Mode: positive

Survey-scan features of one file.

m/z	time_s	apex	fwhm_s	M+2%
186.961	7	3.6e1	5	-
145.928	7	2.0e1	6	-
158.007	7	1.7e1	8	-
135.948	12	1.9e1	4	-
145.933	13	2.8e1	3	-
182.974	14	1.8e1	5	-
186.963	17	3.5e1	17	-
143.963	17	3.2e1	11	-
145.936	18	2.9e1	2	-
135.951	22	1.7e1	8	-
145.936	25	3.2e1	5	-
114.971	25	1.7e1	7	-
145.934	34	2.5e1	5	-
143.966	35	2.7e1	15	-
118.948	35	1.6e1	4	-
186.963	36	3.0e1	8	-
135.952	38	2.0e1	12	-
117.939	40	2.7e1	17	-
133.004	42	4.6e1	4	-
123.047	42	4.2e1	5	-
675.826	42	4.1e1	3	-
754.869	42	3.2e1	3	-
559.848	42	2.9e1	3	-
727.861	42	2.5e1	3	-
156.018	42	2.4e1	4	-
555.866	43	7.1e1	4	-
527.887	43	7.0e1	4	-
441.882	43	6.8e1	3	-
557.862	43	6.6e1	3	-
296.951	43	6.5e1	4	-
269.958	43	6.2e1	3	-
528.891	43	5.9e1	3	-
612.894	43	5.7e1	3	-
481.862	43	5.5e1	3	-
614.875	43	5.3e1	3	-
645.859	43	5.3e1	3	-
496.916	43	5.1e1	3	-
129.029	43	4.7e1	4	-
327.904	43	4.6e1	4	-
285.903	43	4.3e1	2	-
870.831	43	4.2e1	4	-
498.913	43	4.1e1	3	-
757.843	43	3.8e1	2	-
105.007	43	3.8e1	4	-
222.914	43	3.8e1	3	-
784.832	43	3.6e1	3	-
117.952	43	3.5e1	4	-
153.039	43	3.3e1	4	-
367.880	43	2.9e1	2	-
682.838	43	2.8e1	4	-
224.915	43	2.7e1	5	-
872.824	43	2.5e1	3	-
110.311	43	1.5e1	2	-
411.932	43	7.2e1	4	-
270.956	43	6.9e1	4	-
442.884	43	5.9e1	4	-
100.028	43	5.3e1	5	-
525.909	43	4.9e1	4	-
110.268	43	4.0e1	4	-
584.899	43	3.6e1	3	-
232.935	43	3.4e1	4	-
900.806	43	3.4e1	3	-
115.992	43	3.4e1	4	-
713.796	43	3.3e1	4	-
265.936	43	3.3e1	3	-
728.859	43	3.0e1	3	-
497.918	43	3.0e1	4	-
869.843	43	2.9e1	3	-
726.870	43	2.8e1	3	-
152.041	43	2.7e1	5	-
899.796	43	2.6e1	4	-
868.838	43	2.4e1	4	-
204.970	43	2.0e1	2	-
616.849	43	2.0e1	4	-
105.969	43	1.6e1	3	-
244.880	44	6.6e1	4	-
450.906	44	4.5e1	4	-
301.908	44	3.8e1	4	-
152.044	44	3.3e1	4	-
149.958	44	3.1e1	4	-
116.991	44	3.1e1	4	-
130.024	44	3.1e1	4	-
267.934	44	2.6e1	5	-
814.799	44	2.2e1	3	-
151.957	44	2.2e1	3	-
594.758	46	4.6e1	2	-
276.878	47	6.6e1	3	-
462.779	48	6.4e1	2	-
187.038	50	5.4e1	2	-
134.051	50	5.8e1	13	-
149.070	51	6.3e1	3	-
322.975	51	3.0e1	3	-
252.980	52	4.9e1	4	-
131.056	52	4.8e1	4	-
285.020	52	3.4e1	4	-
177.067	52	3.7e1	4	-
221.033	53	2.4e1	3	-
203.058	53	3.9e1	4	-
277.035	53	2.2e1	4	-
193.077	55	4.4e1	3	-
134.047	55	4.0e1	4	-
120.069	55	3.1e1	6	-
867.276	55	7.1e1	3	-
652.245	55	5.2e1	4	-
255.112	55	4.4e1	3	-
219.106	56	7.4e1	3	-
487.172	56	7.2e1	2	-
136.067	56	7.1e1	3	-
146.095	56	5.5e1	2	-
686.262	56	5.1e1	2	-
322.096	56	4.5e1	4	-
204.093	56	3.9e1	3	-
1227.371	56	3.8e1	3	-
115.042	56	2.9e1	5	-
886.275	56	2.7e1	3	-
475.185	56	6.8e1	4	-
133.064	56	6.6e1	10	-
247.053	56	5.8e1	9	-
696.230	56	5.0e1	3	-
175.119	56	4.1e1	5	-
306.140	56	3.6e1	4	-
883.765	56	3.3e1	2	-
1569.487	56	3.1e1	2	-
542.142	56	2.8e1	3	-
360.154	56	2.7e1	4	-
739.160	57	6.6e1	3	-
337.093	57	5.1e1	4	-
265.026	57	4.4e1	6	-
448.173	57	4.1e1	5	-
354.113	57	2.2e1	4	-
576.111	57	6.8e1	3	-
613.173	57	6.1e1	4	-
837.140	57	4.6e1	10	-
558.097	57	3.3e1	5	-
775.138	57	3.2e1	6	-
836.141	57	3.0e1	3	-
1544.362	57	2.8e1	3	-
1139.256	58	4.8e1	3	-
455.016	58	3.7e1	2	-
363.007	58	1.7e1	4	-
739.170	58	4.8e1	6	-
210.947	58	1.6e1	4	-
314.093	59	1.9e1	7	-
576.108	59	3.3e1	6	-
282.953	59	1.8e1	5	-
585.109	60	4.9e1	4	-
227.025	60	3.8e1	5	-
244.001	60	2.7e1	5	-
494.023	60	1.8e1	11	-
169.018	60	5.1e1	4	-
143.039	61	2.0e1	5	-
601.067	62	2.0e1	5	-
261.051	62	3.9e1	3	-
495.024	62	3.3e1	8	-
489.203	62	3.1e1	4	-
414.052	62	2.0e1	3	-
396.043	63	6.2e1	11	-
275.998	63	4.8e1	3	-
397.052	63	2.4e1	6	-
141.962	63	2.1e1	3	-
435.022	63	1.9e1	5	-
433.035	63	3.2e1	7	-
293.066	63	2.1e1	4	-
463.075	63	1.7e1	7	-
433.027	64	2.5e1	9	-
145.057	64	2.0e1	5	-
230.993	65	1.9e1	3	-
275.995	67	3.5e1	4	-
133.061	68	2.0e1	10	-
368.013	68	1.7e1	2	-
322.979	68	3.2e1	4	-
230.996	68	2.4e1	4	-
275.998	69	3.7e1	8	-
205.959	69	2.4e1	5	-
143.035	70	1.6e1	4	-
116.075	71	2.1e1	4	-
143.039	71	1.6e1	7	-
363.003	71	3.0e1	7	-
115.043	72	1.6e1	9	-
543.128	72	3.6e1	4	-
113.967	73	2.0e1	11	-
314.078	73	1.8e1	3	-
325.051	74	5.0e1	3	-
189.043	74	2.1e1	6	-
141.964	75	3.8e1	8	-
123.054	75	1.7e1	5	-
128.956	76	2.7e1	4	-
148.066	76	4.7e1	5	-
130.970	76	1.6e1	9	-
143.965	76	1.5e1	12	-
277.110	77	7.3e1	3	-
127.044	77	2.0e1	10	-
514.129	78	4.7e1	4	-
174.079	78	3.5e1	3	-
276.006	78	2.0e1	3	-
382.093	78	2.7e1	4	-
544.095	78	2.2e1	4	-
152.061	79	5.1e1	3	-
219.106	79	4.9e1	2	-
460.212	79	3.7e1	3	-
